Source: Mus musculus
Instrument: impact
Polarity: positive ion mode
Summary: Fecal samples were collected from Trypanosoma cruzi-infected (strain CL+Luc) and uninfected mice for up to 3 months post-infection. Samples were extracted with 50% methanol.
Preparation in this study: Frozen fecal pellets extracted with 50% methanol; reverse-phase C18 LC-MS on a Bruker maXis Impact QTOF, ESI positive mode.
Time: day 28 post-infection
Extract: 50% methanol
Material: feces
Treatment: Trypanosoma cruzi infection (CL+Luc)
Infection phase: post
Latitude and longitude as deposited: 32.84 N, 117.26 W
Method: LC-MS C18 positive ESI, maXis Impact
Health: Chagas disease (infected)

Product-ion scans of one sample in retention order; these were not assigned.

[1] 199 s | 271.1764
strong (>30%): 107.055 112.118 150.072 155.123 191.074
medium (5-30%): 84.088 113.076 121.069 135.050 149.065 151.077 163.080 165.095 205.022 206.122 211.038 223.030 241.042

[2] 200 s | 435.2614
strong (>30%): 86.102 136.082 267.092 285.106 303.115
medium (5-30%): 70.072 84.088 110.076 120.087 129.108 147.119 159.094 164.076 185.168 199.112 204.138 227.105 301.156

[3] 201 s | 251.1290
strong (>30%): 187.013 205.021 223.032 241.042
medium (5-30%): 84.086 107.055 110.078 120.087 121.070 133.001 151.009 155.123 169.024 177.029 209.043 213.047 224.037 226.099

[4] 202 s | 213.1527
strong (>30%): 93.076 135.122
medium (5-30%): 79.061 81.077 91.060 105.050 107.091 133.106 136.126 149.138
weak (<5%): 77.045 83.056 95.055 97.071 105.076 107.056 131.090 177.132

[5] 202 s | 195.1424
strong (>30%): 135.122
medium (5-30%): 79.061 81.076 91.060 93.075 105.050 105.074 107.092 133.107 136.126 147.070
weak (<5%): 77.045 95.055 107.055 129.061 135.050 146.066 159.121

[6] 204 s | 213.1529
strong (>30%): 135.122
medium (5-30%): 79.061 81.076 91.060 93.076 105.076 107.092 133.106 149.137
weak (<5%): 77.045 83.056 95.056 97.069 105.050 107.054 136.127 151.116 177.129

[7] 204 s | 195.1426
strong (>30%): 135.122
medium (5-30%): 79.062 83.056 91.060 93.075 105.050 105.076 107.091 131.090 133.106 135.048 136.127
weak (<5%): 95.054 95.091 97.070 119.091 147.066 149.140

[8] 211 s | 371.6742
strong (>30%): 86.103 110.077 120.086 153.071 217.138 245.134
medium (5-30%): 70.072 111.060 121.049 142.037 143.123 157.139 170.097 171.027 181.067 218.142 232.081 243.137

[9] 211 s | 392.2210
strong (>30%): 98.102 120.086 171.154 199.149 319.176
medium (5-30%): 86.103 88.083 110.077 136.081 142.129 155.122 166.090 183.118 200.149 227.141 235.122 320.181 374.204

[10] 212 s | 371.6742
strong (>30%): 86.103 110.077 120.086 153.071 217.138 245.131
medium (5-30%): 70.071 84.050 84.087 111.060 121.048 132.108 142.037 157.138 171.028 181.066 181.100 243.139

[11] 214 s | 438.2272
strong (>30%): 86.103 132.070 147.049 201.059 206.122 245.154 256.064 323.094
medium (5-30%): 86.066 120.087 166.090 187.147 204.107 225.165 277.192 294.220 298.113 422.162

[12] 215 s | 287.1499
strong (>30%): 215.129 287.152
medium (5-30%): 92.056 108.050 110.075 156.015
weak (<5%): 120.086 129.108 130.022 130.070 135.088 144.085 147.120 157.018 158.063 216.134 243.050 285.162

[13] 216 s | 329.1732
strong (>30%): 149.064 152.076 170.086
medium (5-30%): 84.088 86.102 110.077 120.085 121.069 122.077 123.051 128.075 136.081 151.056 161.063 282.149 283.123 283.154 327.186

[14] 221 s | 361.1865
strong (>30%): 289.166 361.187
medium (5-30%): 86.102 290.169
weak (<5%): 72.089 87.104 107.053 107.090 110.076 120.087 130.071 131.089 136.081 147.122 199.185 231.121 247.085 303.183

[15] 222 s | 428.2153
strong (>30%): 86.102 110.077 120.086 216.127 217.138 232.080 245.131 273.126
medium (5-30%): 70.071 84.088 101.076 136.079 156.083 159.118 171.153 173.133 217.103 218.140

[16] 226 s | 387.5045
strong (>30%): 180.107
medium (5-30%): 70.072 84.051 86.102 110.077 120.086 124.081 159.096 181.110 187.091 188.074 217.138 260.070 288.067 303.176 385.222
weak (<5%): 166.091 245.131

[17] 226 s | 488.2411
strong (>30%): 166.055
medium (5-30%): 108.049 120.086 122.066 126.060 138.060 167.058 170.122 295.169 488.242
weak (<5%): 86.102 109.055 120.050 148.042 159.097 166.092 296.171 341.174

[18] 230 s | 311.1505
strong (>30%): 227.063 245.074 263.082 311.149
medium (5-30%): 105.074 107.054 109.068 110.075 120.087 133.106 146.063 167.039 171.039 209.052 229.059 246.076 247.082 291.053

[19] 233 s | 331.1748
strong (>30%): 123.050 259.156 331.175
medium (5-30%): 86.101 107.055 110.074 120.086 130.072 137.065 143.125 145.107 149.066 157.110 159.123 171.118 251.184 260.161 273.090

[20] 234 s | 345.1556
strong (>30%): 273.135 345.155
medium (5-30%): 72.088 86.102 107.055 107.090 110.077 155.122 159.100 184.098 190.129 274.143 287.149 299.112 327.099
weak (<5%): 162.060 173.135 230.047

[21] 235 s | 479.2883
strong (>30%): 120.086 187.149
medium (5-30%): 86.103 110.077 116.076 121.089 128.112 173.134 180.106 183.118 201.128 215.143 221.133 233.167 249.127 263.143 279.174 479.285

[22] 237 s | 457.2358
strong (>30%): 144.107 206.122 309.184
medium (5-30%): 86.103 107.055 126.097 143.123 149.066 180.107 199.186 207.126 229.159 291.173 292.159 310.189 455.257 457.237
weak (<5%): 227.180

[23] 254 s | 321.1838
strong (>30%): 108.086 136.080 148.080 150.097 168.107 178.091
medium (5-30%): 83.093 95.092 105.076 126.096 135.071 135.087 151.098 166.091 194.088 196.102 233.167 275.179

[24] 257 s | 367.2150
strong (>30%): 367.212
medium (5-30%): 86.102 107.092 110.065 120.086 124.080 126.096 134.102 135.084 136.083 138.069 145.102 225.110 263.126 343.064 351.098 365.162 365.194

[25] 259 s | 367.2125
strong (>30%): 367.212
medium (5-30%): 79.061 110.070 117.075 124.080 125.091 126.096 130.070 131.092 134.100 145.107 147.121 175.114 197.134 303.206 331.065 343.071 365.204

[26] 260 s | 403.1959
strong (>30%): 331.176 403.197
medium (5-30%): 120.085 273.167 332.177 345.192
weak (<5%): 109.071 121.107 137.064 137.101 147.120 149.106 163.119 274.177 304.096 357.166 401.188 401.293

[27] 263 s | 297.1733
strong (>30%): 136.081 211.128 285.163
medium (5-30%): 83.092 110.067 124.081 125.089 126.095 164.076 180.106 212.132 225.142 226.147 269.132 270.140 271.147 283.147 286.165

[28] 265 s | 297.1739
strong (>30%): 124.081 164.075 211.129 225.142 285.164
medium (5-30%): 110.065 125.088 126.098 136.081 166.088 180.106 212.134 269.131 270.139 271.147 283.145 284.154 286.166

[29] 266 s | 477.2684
strong (>30%): 405.248 477.269
medium (5-30%): 120.087 247.089 351.188 352.190 369.200 406.249 433.159
weak (<5%): 126.097 156.082 159.123 180.108 315.140 325.152 370.201 451.168 475.273

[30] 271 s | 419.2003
strong (>30%): 209.074 249.105 307.144 345.191 347.177 417.214 419.199
medium (5-30%): 121.107 133.023 191.063 273.169 284.072 289.137 295.147 346.199 348.183 416.341 417.346
